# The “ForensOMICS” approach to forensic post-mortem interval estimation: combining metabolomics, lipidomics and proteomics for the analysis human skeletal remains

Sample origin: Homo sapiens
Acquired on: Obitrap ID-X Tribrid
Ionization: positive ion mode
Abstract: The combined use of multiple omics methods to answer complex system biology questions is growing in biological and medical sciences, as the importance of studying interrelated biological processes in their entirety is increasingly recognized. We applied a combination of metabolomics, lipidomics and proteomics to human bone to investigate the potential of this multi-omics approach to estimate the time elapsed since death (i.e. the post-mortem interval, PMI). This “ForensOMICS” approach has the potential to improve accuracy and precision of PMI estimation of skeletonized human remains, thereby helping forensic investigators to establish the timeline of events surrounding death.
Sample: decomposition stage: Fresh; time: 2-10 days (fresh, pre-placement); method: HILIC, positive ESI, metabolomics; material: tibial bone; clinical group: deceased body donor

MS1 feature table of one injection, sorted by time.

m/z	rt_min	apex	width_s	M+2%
144.1014	3.41	1.1e5	5	-
272.1596	3.42	1.7e5	7	-
294.1416	3.43	1.3e5	5	-
328.1493	3.43	1.3e5	8	-
131.0810	3.43	7.1e4	6	-
255.1331	3.43	6.6e4	6	-
453.3428	3.44	1.7e5	6	-
167.0809	3.44	1.0e5	6	-
184.1074	3.44	9.6e4	8	-
266.1114	3.44	8.6e4	12	-
210.0842	3.45	2.8e5	5	-
114.0545	3.45	6.6e4	7	-
102.0545	3.46	2.9e5	5	-
121.0392	3.46	2.3e5	5	-
130.0494	3.46	1.8e5	5	-
152.0813	3.46	9.0e4	5	-
248.0909	3.46	7.8e4	5	-
287.1592	3.46	7.6e4	5	-
171.0758	3.46	6.3e4	9	-
902.6257	3.46	5.9e4	16	-
270.1076	3.46	5.8e4	16	-
169.0578	3.47	1.4e5	5	-
229.0983	3.47	1.3e5	5	-
147.0759	3.47	7.0e4	4	-
283.2119	3.48	2.2e5	5	-
213.1227	3.48	1.7e5	12	-
227.1019	3.48	1.5e5	5	-
452.3209	3.48	7.1e4	63	-
423.2743	3.48	7.0e4	31	-
302.1337	3.49	3.7e5	5	-
324.1156	3.49	3.0e5	4	-
282.1439	3.49	2.3e5	5	-
116.1177	3.49	1.8e5	4	-
111.0912	3.49	1.7e5	6	-
553.7235	3.49	1.6e5	3	-
558.4156	3.49	1.4e5	6	-
655.8791	3.49	1.3e5	5	-
321.1526	3.49	1.2e5	5	-
621.8930	3.49	1.0e5	2	-
598.0847	3.49	9.5e4	2	-
554.8311	3.49	9.1e4	5	-
142.0970	3.49	9.1e4	5	-
254.1491	3.49	9.0e4	5	-
528.3127	3.49	7.5e4	6	-
199.1071	3.49	7.3e4	6	-
690.9944	3.49	7.0e4	6	-
347.1919	3.49	6.7e4	5	-
612.4247	3.49	6.5e4	29	-
946.1504	3.49	6.0e4	5	-
653.4126	3.49	6.0e4	7	-
360.1871	3.49	5.9e4	4	-
275.1745	3.51	1.0e5	5	-
273.1549	3.51	9.8e4	6	-
343.1605	3.51	6.8e4	5	-
179.9695	3.54	8.9e4	5	-
256.1284	3.55	3.5e5	6	-
563.4016	3.55	2.3e5	3	-
295.1368	3.55	2.2e5	8	-
513.8874	3.55	1.9e5	3	-
727.3284	3.55	1.5e5	5	-
539.3825	3.55	1.3e5	4	-
597.7491	3.55	9.0e4	4	-
651.4543	3.55	8.2e4	9	-
577.8668	3.55	7.4e4	8	-
887.6067	3.55	6.6e4	8	-
555.8538	3.55	6.1e4	4	-
554.3921	3.55	5.9e4	3	-
523.6687	3.55	5.8e4	3	-
173.4602	3.57	1.3e5	3	-
124.0388	3.57	6.0e4	9	-
458.2239	3.58	6.3e4	7	-
216.0872	3.59	2.6e5	6	-
821.5683	3.60	1.2e5	3	-
628.3812	3.60	7.2e4	3	-
197.0914	3.60	6.9e4	6	-
401.2613	3.60	6.6e4	6	-
225.0839	3.60	6.2e4	4	-
518.3156	3.60	6.0e4	7	-
616.4568	3.61	3.5e5	4	-
579.9262	3.61	3.5e5	20	-
660.4828	3.61	3.4e5	9	-
520.3312	3.61	3.4e5	22	-
682.4957	3.61	3.3e5	4	-
734.0176	3.61	3.2e5	3	-
116.1087	3.61	3.1e5	3	-
777.5421	3.61	2.9e5	3	-
835.5835	3.61	2.6e5	11	-
564.3572	3.61	2.6e5	24	-
524.3708	3.61	2.4e5	5	-
326.3771	3.61	2.4e5	23	-
251.0994	3.61	2.2e5	4	-
860.6645	3.61	2.2e5	3	-
237.0838	3.61	2.2e5	4	-
608.3836	3.61	2.2e5	3	-
215.1019	3.61	2.1e5	4	-
992.7425	3.61	2.1e5	4	-
229.1175	3.61	2.0e5	6	-
299.1704	3.61	2.0e5	5	-
281.1235	3.61	1.9e5	5	-
800.0569	3.61	1.9e5	2	-
453.3427	3.61	1.9e5	7	-
858.0980	3.61	1.7e5	4	-
880.1121	3.61	1.5e5	3	-
876.6588	3.61	1.5e5	2	-
832.6333	3.61	1.4e5	4	-
526.4300	3.61	1.4e5	5	-
771.0483	3.61	1.4e5	2	-
753.4689	3.61	1.3e5	2	-
186.0754	3.61	1.3e5	6	-
563.7357	3.61	1.3e5	5	-
496.4201	3.61	1.3e5	2	-
660.9843	3.61	1.2e5	2	-
477.3088	3.61	1.2e5	21	-
321.1523	3.61	1.2e5	6	-
314.1701	3.61	1.2e5	10	-
817.6415	3.61	1.1e5	2	-
268.1282	3.61	1.1e5	10	-
788.6069	3.61	1.0e5	29	-
465.1944	3.61	9.7e4	3	-
668.9817	3.61	8.9e4	6	-
357.2240	3.61	8.9e4	2	-
865.5929	3.61	8.8e4	4	-
478.9739	3.61	8.5e4	4	-
524.4508	3.61	7.9e4	3	-
606.3678	3.61	7.9e4	7	-
464.4300	3.61	7.7e4	3	-
556.4408	3.61	7.6e4	3	-
584.3551	3.61	7.6e4	12	-
775.9846	3.61	7.6e4	2	-
540.4457	3.61	7.4e4	3	-
804.4878	3.61	7.2e4	2	-
562.3415	3.61	7.2e4	15	-
213.1591	3.61	7.1e4	3	-
436.3987	3.61	6.8e4	4	-
540.3295	3.61	6.8e4	13	-
637.1127	3.61	6.7e4	13	-
729.5903	3.61	6.6e4	6	-
624.9554	3.61	6.6e4	6	-
716.4343	3.61	6.5e4	3	-
820.0103	3.61	6.5e4	8	-
246.1691	3.61	6.4e4	5	-
690.9947	3.61	6.4e4	8	-
650.3935	3.61	6.3e4	10	-
888.1087	3.61	6.2e4	3	-
946.1517	3.61	6.1e4	3	-
672.4081	3.61	6.1e4	18	-
367.1607	3.61	6.1e4	5	-
495.8131	3.61	6.1e4	3	-
424.3627	3.61	6.0e4	12	-
578.2915	3.61	5.9e4	7	-
226.0678	3.62	1.5e5	6	-
140.0701	3.62	7.7e4	8	-
603.8296	3.62	5.8e4	4	-
513.8160	3.64	2.3e5	5	-
573.8481	3.64	1.7e5	4	-
290.1102	3.65	7.0e4	4	-
409.1685	3.66	6.3e4	6	-
480.3437	3.67	2.3e5	6	-
188.1274	3.67	1.9e5	6	-
322.1364	3.67	1.2e5	6	-
300.1543	3.68	1.9e5	6	-
122.0708	3.68	1.4e5	9	-
225.1225	3.68	1.1e5	8	-
217.1538	3.68	8.8e4	6	-
514.3889	3.68	7.2e4	15	-
215.1746	3.68	6.9e4	5	-
179.1172	3.68	6.3e4	4	-
116.0701	3.69	3.9e5	5	-
149.1068	3.69	9.2e4	4	-
244.1283	3.71	2.1e5	5	-
141.0653	3.72	2.5e5	9	-
252.0946	3.72	1.5e5	5	-
254.1125	3.72	8.6e4	8	-
114.1021	3.72	8.5e4	4	-
308.1208	3.72	7.7e4	6	-
285.1547	3.72	6.6e4	9	-
105.0695	3.73	2.5e5	5	-
122.0959	3.73	8.8e4	6	-
240.1334	3.73	6.9e4	12	-
286.1388	3.73	6.9e4	9	-
135.0912	3.75	1.4e5	5	-
138.0545	3.76	5.8e4	5	-
150.0769	3.77	1.0e5	6	-
155.0810	3.79	1.1e5	6	-
721.5048	3.79	9.6e4	22	-
227.1019	3.79	7.0e4	11	-
369.2491	3.79	6.5e4	8	-
800.5584	3.79	6.4e4	34	-
166.0969	3.80	2.8e5	6	-
293.2425	3.80	1.5e5	6	-
186.1230	3.81	9.6e4	5	-
257.1124	3.82	6.5e4	6	-
215.1747	3.84	8.3e4	7	-
142.0970	3.85	2.8e5	5	-
161.1279	3.85	1.6e5	5	-
506.2595	3.85	1.2e5	5	-
599.3781	3.85	1.1e5	20	-
493.6491	3.85	1.0e5	10	-
110.0596	3.85	8.9e4	5	-
123.0912	3.85	7.5e4	10	-
113.1069	3.86	3.6e5	5	-
370.2081	3.86	2.8e5	9	-
229.1175	3.86	1.7e5	12	-
270.1440	3.86	1.0e5	7	-
373.1714	3.86	7.8e4	7	-
211.1070	3.86	7.6e4	8	-
156.1126	3.86	6.8e4	5	-
244.1284	3.87	1.1e5	6	-
665.4172	3.88	1.5e5	19	-
209.0913	3.88	1.5e5	5	-
797.4950	3.88	6.5e4	18	-
343.1369	3.88	6.1e4	5	-
245.0946	3.89	1.0e5	6	-
309.1524	3.89	8.2e4	6	-
304.1280	3.89	6.6e4	6	-
172.1074	3.90	2.8e5	5	-
496.3386	3.90	2.4e5	6	-
457.2398	3.90	1.5e5	5	-
125.1069	3.90	1.2e5	8	-
182.0806	3.90	8.0e4	7	-
444.2443	3.90	7.2e4	9	-
411.2231	3.90	6.7e4	14	-
129.0905	3.90	5.8e4	4	-
366.1745	3.91	3.3e5	7	-
251.0994	3.91	3.1e5	6	-
200.1023	3.91	1.4e5	6	-
183.0758	3.91	1.4e5	6	-
185.0914	3.91	1.4e5	9	-
296.1209	3.91	1.3e5	6	-
418.1692	3.91	1.2e5	4	-
418.2055	3.91	1.0e5	4	-
315.1019	3.91	7.8e4	7	-
114.0909	3.91	7.1e4	9	-
182.0918	3.91	6.8e4	6	-
327.1652	3.92	4.1e5	7	-
139.0497	3.92	3.8e5	5	-
378.1765	3.92	2.0e5	6	-
140.0337	3.92	1.4e5	5	-
353.1812	3.92	1.1e5	11	-
144.0803	3.94	3.2e5	5	-
300.1908	3.94	2.1e5	5	-
344.1921	3.94	1.9e5	5	-
396.2234	3.94	1.7e5	7	-
349.1826	3.94	1.3e5	8	-
185.1390	3.94	1.2e5	5	-
320.1207	3.94	1.2e5	6	-
305.1561	3.94	1.1e5	8	-
436.2159	3.94	1.0e5	6	-
250.1155	3.94	9.8e4	6	-
261.1300	3.94	9.4e4	6	-
121.0392	3.94	7.3e4	6	-
525.2866	3.94	7.1e4	7	-
217.1042	3.94	6.4e4	9	-
287.1228	3.95	1.8e5	9	-
309.1047	3.95	1.6e5	8	-
228.1335	3.95	1.6e5	11	-
256.1283	3.95	1.3e5	10	-
298.1388	3.95	1.2e5	6	-
113.0705	3.95	8.8e4	5	-
242.1127	3.95	8.5e4	34	-
284.1231	3.95	8.2e4	7	-
484.2390	3.95	8.1e4	8	-
341.1810	3.95	6.7e4	8	-
191.9709	3.96	9.8e4	8	-
181.0965	3.96	8.4e4	9	-
226.1179	3.97	2.1e5	11	-
529.2968	3.97	6.6e4	6	-
220.1049	3.98	1.9e5	7	-
481.2609	3.98	8.3e4	5	-
546.3513	3.98	7.4e4	5	-
295.1368	3.98	6.4e4	6	-
199.1071	3.98	6.1e4	16	-
266.1103	3.99	2.7e5	7	-
102.1043	3.99	2.0e5	4	-
393.2092	3.99	1.3e5	7	-
437.2351	3.99	1.3e5	4	-
764.5468	4.00	7.4e4	4	-
359.1917	4.00	6.5e4	8	-
226.0679	4.01	1.7e5	5	-
382.2081	4.01	7.1e4	5	-
599.3783	4.02	1.3e5	3	-
103.0992	4.02	1.2e5	5	-
308.1207	4.02	7.8e4	16	-
101.0592	4.03	3.4e5	2	-
563.0673	4.03	2.3e5	3	-
572.4306	4.03	1.6e5	9	-
282.1051	4.03	1.1e5	4	-
594.9450	4.03	1.1e5	3	-
467.3002	4.03	9.1e4	5	-
596.7108	4.03	9.1e4	3	-
651.1193	4.03	6.2e4	4	-
401.2611	4.03	6.1e4	3	-
820.0098	4.03	5.9e4	5	-
114.0544	4.04	1.1e5	2	-
555.3121	4.05	9.0e4	8	-
160.0991	4.06	3.5e5	3	-
118.0857	4.06	3.3e5	2	-
160.0934	4.06	1.1e5	5	-
636.4439	4.06	1.1e5	10	-
160.1246	4.06	6.4e4	5	-
572.9315	4.06	5.9e4	8	-
153.0629	4.07	2.5e5	5	-
159.5348	4.07	6.9e4	5	-
160.6835	4.07	5.9e4	4	-
128.0813	4.08	4.0e5	5	-
158.0242	4.08	2.5e5	6	-
159.5386	4.08	2.1e5	4	-
160.6794	4.08	2.0e5	5	-
161.1141	4.08	1.7e5	5	-
522.3543	4.08	1.4e5	6	-
621.7691	4.08	1.3e5	6	-
141.1129	4.08	1.1e5	5	-
731.9584	4.08	1.0e5	9	-
539.7171	4.08	6.2e4	9	-
143.0809	4.09	1.5e5	5	-
274.1388	4.09	7.5e4	7	-
118.0857	4.10	3.8e5	3	-
114.0544	4.10	2.5e5	6	-
173.4600	4.10	2.0e5	6	-
188.1276	4.10	7.2e4	4	-
666.4669	4.10	6.6e4	2	-
857.5969	4.11	2.6e5	3	-
466.3281	4.11	1.9e5	7	-
643.9060	4.11	1.8e5	3	-
792.5618	4.11	1.7e5	3	-
731.4571	4.11	1.5e5	3	-
880.1125	4.11	1.4e5	6	-
902.1254	4.11	1.3e5	5	-
797.4952	4.11	1.2e5	4	-
666.4208	4.11	7.7e4	4	-
144.1127	4.11	7.3e4	5	-
637.1124	4.11	6.4e4	3	-
438.2971	4.11	6.0e4	6	-
271.1473	4.15	6.1e4	6	-
213.1226	4.16	6.4e4	6	-
713.0072	4.16	6.4e4	5	-
564.3571	4.17	3.8e5	3	-
344.2272	4.17	3.7e5	60	-
777.5415	4.17	3.6e5	2	-
799.5545	4.17	3.4e5	2	-
594.4434	4.17	2.9e5	3	-
665.4173	4.17	2.8e5	3	-
326.3771	4.17	2.8e5	3	-
904.6899	4.17	2.8e5	3	-
201.1227	4.17	2.7e5	3	-
836.0839	4.17	2.6e5	3	-
731.4561	4.17	2.6e5	2	-
300.1544	4.17	2.6e5	9	-
857.5962	4.17	2.5e5	2	-
535.9002	4.17	2.5e5	4	-
816.6379	4.17	2.5e5	4	-
772.6118	4.17	2.5e5	2	-
621.3910	4.17	2.5e5	2	-
992.7416	4.17	2.5e5	2	24
283.1742	4.17	2.4e5	33	-
548.3915	4.17	2.3e5	4	-
608.3832	4.17	2.3e5	4	-
652.4094	4.17	2.3e5	2	-
292.1262	4.17	2.2e5	6	-
304.2988	4.17	2.2e5	4	-
832.6328	4.17	2.0e5	2	-
687.9319	4.17	1.8e5	2	-
483.3752	4.17	1.8e5	3	-
797.4946	4.17	1.8e5	2	-
327.2004	4.17	1.8e5	3	-
880.1110	4.17	1.8e5	2	-
482.4040	4.17	1.7e5	3	-
253.1150	4.17	1.7e5	4	-
526.4297	4.17	1.7e5	3	-
821.5671	4.17	1.7e5	2	-
696.4351	4.17	1.6e5	2	-
113.1069	4.17	1.6e5	4	-
788.6063	4.17	1.6e5	2	-
538.0094	4.17	1.6e5	2	-
552.6847	4.17	1.6e5	3	-
441.2448	4.17	1.6e5	5	-
533.3391	4.17	1.6e5	2	-
721.5046	4.17	1.6e5	2	-
133.0313	4.17	1.6e5	5	-
607.0927	4.17	1.6e5	2	-
684.5595	4.17	1.6e5	4	-
775.9833	4.17	1.6e5	2	-
592.4177	4.17	1.6e5	3	-
800.0563	4.17	1.6e5	4	-
669.3224	4.17	1.5e5	6	-
876.6586	4.17	1.5e5	3	-
611.3860	4.17	1.5e5	2	-
640.5340	4.17	1.5e5	3	-
578.4119	4.17	1.5e5	2	-
643.9062	4.17	1.5e5	4	-
660.9843	4.17	1.5e5	2	-
949.7196	4.17	1.4e5	4	-
682.9966	4.17	1.4e5	3	-
596.5079	4.17	1.4e5	3	-
744.5809	4.17	1.3e5	2	-
612.5027	4.17	1.3e5	2	-
328.1966	4.17	1.3e5	3	-
322.1364	4.17	1.3e5	9	-
705.0099	4.17	1.3e5	3	-
300.2008	4.17	1.3e5	61	-
